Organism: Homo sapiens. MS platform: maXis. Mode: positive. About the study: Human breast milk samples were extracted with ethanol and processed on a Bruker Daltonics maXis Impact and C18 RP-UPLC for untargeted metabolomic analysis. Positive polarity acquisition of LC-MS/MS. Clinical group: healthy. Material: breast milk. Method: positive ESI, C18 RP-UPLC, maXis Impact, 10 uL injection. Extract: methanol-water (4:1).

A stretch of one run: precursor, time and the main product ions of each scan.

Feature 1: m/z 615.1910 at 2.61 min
204.046:8 279.093:8 286.976:5 301.076:27 302.069:4 318.076:5 327.060:5 337.103:100 338.108:29 341.199:5 451.973:6 471.922:5 520.992:5 549.701:5

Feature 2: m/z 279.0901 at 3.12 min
108.043:6 179.037:100 180.041:16 181.034:24 279.089:26

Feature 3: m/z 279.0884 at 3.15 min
93.058:6 124.090:6 125.008:9 144.065:14 163.069:7 168.984:7 179.038:100 180.037:10 181.037:35 183.904:9 219.057:10 251.909:7 261.075:11 279.091:30

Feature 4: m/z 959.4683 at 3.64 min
171.110:5 183.149:19 189.122:7 211.142:14 212.143:8 286.175:100 287.176:5 337.115:6 834.893:4 858.391:6 858.440:5 858.908:6 859.396:6 901.921:4

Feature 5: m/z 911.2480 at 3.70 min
120.079:14 129.103:10 183.151:31 189.121:14 211.145:29 219.110:10 233.166:25 261.159:10 286.175:100 287.178:15 365.120:9 644.011:9 773.994:9 896.910:10

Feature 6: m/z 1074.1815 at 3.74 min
189.126:9 211.145:18 215.155:7 286.178:100 287.183:12 287.208:8 288.176:7 432.070:7 581.833:8 614.775:7 693.780:10 753.788:7 945.758:17 945.854:8

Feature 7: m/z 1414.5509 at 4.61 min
183.149:65 185.164:45 211.145:36 213.158:59 310.212:100 311.218:25 395.303:28 423.297:59 453.246:34 552.312:36 862.482:22 1361.262:22 1362.048:23 1414.553:77

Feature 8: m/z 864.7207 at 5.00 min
110.073:18 115.085:25 183.147:65 198.122:27 200.138:16 209.090:22 211.146:26 226.120:100 233.124:16 243.145:18 294.180:18 323.172:21 354.178:31 453.243:31

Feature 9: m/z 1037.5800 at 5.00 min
110.071:27 115.084:16 169.096:17 183.149:61 198.123:20 211.144:41 226.118:100 233.128:16 242.148:17 323.168:21 354.173:18 436.256:22 453.247:19 473.237:19

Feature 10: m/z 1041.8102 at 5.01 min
115.083:22 183.148:55 198.123:19 211.145:36 226.117:100 245.129:24 323.170:17 325.187:17 327.164:24 354.177:17 357.193:18 410.241:21 436.257:27 624.363:18

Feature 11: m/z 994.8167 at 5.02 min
120.080:14 169.132:15 183.147:40 198.123:20 211.144:43 226.119:100 323.172:15 354.173:13 408.257:18 410.238:17 436.248:14 511.286:17 624.368:15 716.352:15

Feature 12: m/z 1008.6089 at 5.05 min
115.084:14 183.147:31 198.123:13 211.144:24 226.117:100 227.118:12 233.125:15 245.126:12 268.166:13 323.169:19 436.262:15 473.236:19 624.366:13 697.378:16
